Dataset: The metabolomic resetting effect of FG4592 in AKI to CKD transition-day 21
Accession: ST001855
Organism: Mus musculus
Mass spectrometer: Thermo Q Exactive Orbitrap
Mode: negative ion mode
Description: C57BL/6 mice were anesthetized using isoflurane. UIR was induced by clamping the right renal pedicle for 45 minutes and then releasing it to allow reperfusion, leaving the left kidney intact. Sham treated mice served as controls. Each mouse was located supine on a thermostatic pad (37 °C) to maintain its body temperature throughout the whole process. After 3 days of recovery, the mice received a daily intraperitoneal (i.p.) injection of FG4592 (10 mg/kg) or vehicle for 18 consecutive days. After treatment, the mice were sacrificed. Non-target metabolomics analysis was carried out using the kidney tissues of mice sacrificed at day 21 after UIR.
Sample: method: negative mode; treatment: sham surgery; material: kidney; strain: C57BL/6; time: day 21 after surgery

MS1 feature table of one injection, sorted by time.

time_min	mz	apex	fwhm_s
12.11	121.943	2.7e4	19
12.12	187.051	3.2e4	12
12.13	463.198	1.3e5	3
12.13	200.092	4.4e4	18
12.13	127.002	3.1e4	10
12.14	150.888	3.0e5	57
12.14	288.986	1.3e5	4
12.14	313.239	3.8e4	10
12.14	116.932	2.4e4	11
12.15	150.000	5.3e4	25
12.15	136.014	3.8e4	24
12.15	143.927	3.1e4	24
12.15	742.542	2.7e4	4
12.16	120.895	7.8e4	25
12.16	156.029	3.5e4	34
12.16	404.105	2.9e4	4
12.16	100.039	2.8e4	18
12.16	152.885	1.0e5	53
12.16	261.117	9.4e4	3
12.16	147.019	4.7e4	57
12.16	433.261	2.6e4	5
12.16	196.061	2.4e4	4
12.17	124.039	3.4e5	115
12.17	129.018	2.4e5	567
12.17	173.828	6.8e4	13
12.17	165.018	6.2e4	38
12.17	285.208	4.4e4	43
12.17	286.081	4.2e4	55
12.17	269.088	3.2e4	8
12.17	539.076	2.9e4	3
12.19	613.253	3.2e5	4
12.19	96.008	2.3e5	140
12.19	323.022	1.4e5	9
12.19	390.233	9.7e4	5
12.19	404.248	8.7e4	6
12.19	229.181	8.6e4	21
12.19	294.832	6.2e4	9
12.19	125.899	5.3e4	14
12.19	337.089	5.0e4	17
12.19	175.024	4.8e4	18
12.19	578.220	3.8e4	28
12.19	223.046	3.6e4	47
12.19	180.841	3.6e4	32
12.19	109.028	3.6e4	42
12.19	255.822	3.6e4	33
12.19	185.010	2.9e4	6
12.21	733.401	3.8e5	5
12.21	331.978	1.3e5	7
12.21	217.853	1.0e5	5
12.21	424.238	7.0e4	36
12.21	424.077	5.3e4	43
12.21	422.222	3.6e4	14
12.21	255.197	3.5e4	13
12.21	351.103	2.9e4	8
12.21	369.241	2.7e4	7
12.21	528.311	2.6e4	7
12.23	473.039	1.3e5	32
12.23	500.058	1.0e5	24
12.23	118.964	7.4e4	56
12.23	124.014	7.2e4	72
12.23	305.097	4.2e4	20
12.23	163.014	3.5e4	39
12.23	283.192	3.2e4	10
12.23	181.062	2.9e4	36
12.25	353.980	2.9e5	8
12.25	85.998	9.1e4	83
12.25	239.129	4.1e4	10
12.25	295.104	3.6e4	32
12.25	145.086	3.5e4	13
12.25	192.102	3.4e4	12
12.25	145.998	3.4e4	25
12.25	253.181	3.4e4	7
12.25	169.061	3.1e4	9
12.25	199.133	3.0e4	13
12.27	310.988	1.5e5	10
12.27	172.061	4.1e4	53
12.27	251.165	4.1e4	11
12.27	257.819	3.3e4	52
12.27	162.076	3.3e4	41
12.27	194.082	2.8e4	7
12.27	148.039	2.8e4	10
12.27	157.122	2.5e4	6
12.27	157.013	2.5e4	7
12.28	291.161	1.3e5	13
12.28	392.248	9.3e4	9
12.28	396.061	7.2e4	57
12.28	305.176	5.1e4	10
12.28	102.955	3.5e4	18
12.28	453.283	3.4e4	26
12.29	150.039	3.2e4	7
12.29	116.024	2.5e4	5
12.31	917.522	1.6e5	3
12.31	408.920	3.5e4	10
12.31	195.999	2.6e4	12
12.31	123.055	2.6e4	7
12.32	134.888	6.8e4	20
12.32	123.019	4.9e4	41
12.32	816.539	3.0e4	4
12.32	397.219	3.0e4	3
12.33	249.150	4.7e5	4
12.33	123.901	1.7e5	220
12.33	395.248	1.1e5	11
12.33	584.250	6.8e4	4
12.33	115.943	5.6e4	65
12.33	533.006	4.3e4	22
12.33	223.134	3.4e4	4
12.33	133.922	2.9e4	15
12.33	119.898	2.6e4	8
12.33	183.933	2.3e4	9
12.33	256.846	2.2e4	8
12.34	545.320	2.5e5	3
12.34	263.166	2.0e5	3
12.34	299.259	9.0e4	25
12.36	150.000	5.5e4	12
12.36	857.677	3.3e4	4
12.37	142.923	3.5e5	10
12.37	83.024	5.3e4	47
12.37	145.097	4.0e4	31
12.37	127.896	3.5e4	6
12.37	125.042	3.3e4	10
12.37	132.065	2.5e4	12
12.39	146.965	3.9e5	32
12.39	377.070	3.6e5	6
12.39	153.055	4.3e4	31
12.39	120.019	4.1e4	5
12.39	498.076	3.3e4	9
12.40	201.905	7.0e4	30
12.40	614.347	6.0e4	17
12.40	162.048	5.5e4	263
12.40	335.223	5.3e4	15
12.40	139.050	5.2e4	99
12.40	227.165	3.6e4	6
12.40	174.055	2.6e4	12
12.42	114.935	5.3e4	59
12.42	309.208	4.3e4	42
12.42	422.935	4.2e4	14
12.42	183.076	3.1e4	7
12.42	269.088	3.0e4	7
12.42	424.932	2.9e4	7
12.43	590.348	2.4e5	22
12.43	448.275	6.1e4	10
12.43	600.363	6.0e4	3
12.43	576.053	4.5e4	29
12.43	186.076	3.0e4	12
12.44	360.219	8.5e4	4
12.44	115.058	3.7e4	45
12.44	492.110	3.5e4	7
12.44	153.066	3.2e4	35
12.44	139.039	3.1e4	9
12.45	305.082	2.9e5	4
12.45	591.258	2.2e5	4
12.45	125.899	5.8e4	18
12.45	564.332	5.3e4	55
12.45	299.099	4.0e4	12
12.45	423.243	3.8e4	14
12.45	295.104	3.7e4	8
12.45	132.055	3.3e4	43
12.45	265.181	2.6e4	4
12.47	317.140	8.1e4	4
12.47	333.208	4.7e4	17
12.47	185.092	4.4e4	35
12.47	151.889	3.9e4	17
12.47	432.195	3.4e4	7
12.47	166.025	3.4e4	10
12.47	152.070	3.3e4	21
12.47	502.056	3.0e4	5
12.48	179.070	2.0e5	4
12.48	134.888	6.7e4	22
12.48	180.029	3.3e4	16
12.48	181.062	2.7e4	13
12.49	484.304	3.5e5	4
12.49	521.233	1.6e5	4
12.49	215.051	1.5e5	6
12.49	557.210	1.4e5	4
12.49	457.285	9.4e4	4
12.49	149.988	6.2e4	30
12.49	85.028	3.1e4	6
12.52	241.181	1.1e5	10
12.52	162.030	3.6e4	33
12.52	143.927	2.9e4	13
12.52	307.192	2.8e4	9
12.52	140.009	2.6e4	5
12.53	197.807	3.0e5	31
12.53	418.264	1.3e5	5
12.53	195.138	1.2e5	6
12.53	189.041	5.4e4	56
12.53	474.039	3.9e4	32
12.55	338.983	3.5e5	5
12.55	305.226	3.0e5	5
12.55	195.810	2.3e5	31
12.55	452.279	1.1e5	80
12.55	475.036	7.1e4	36
12.55	331.268	3.6e4	7
12.57	423.081	9.8e4	43
12.57	602.072	5.1e4	34
12.57	178.843	4.6e4	57
12.57	199.035	4.3e4	53
12.57	148.905	4.3e4	57
12.57	579.034	3.8e4	11
12.57	672.470	3.3e4	8
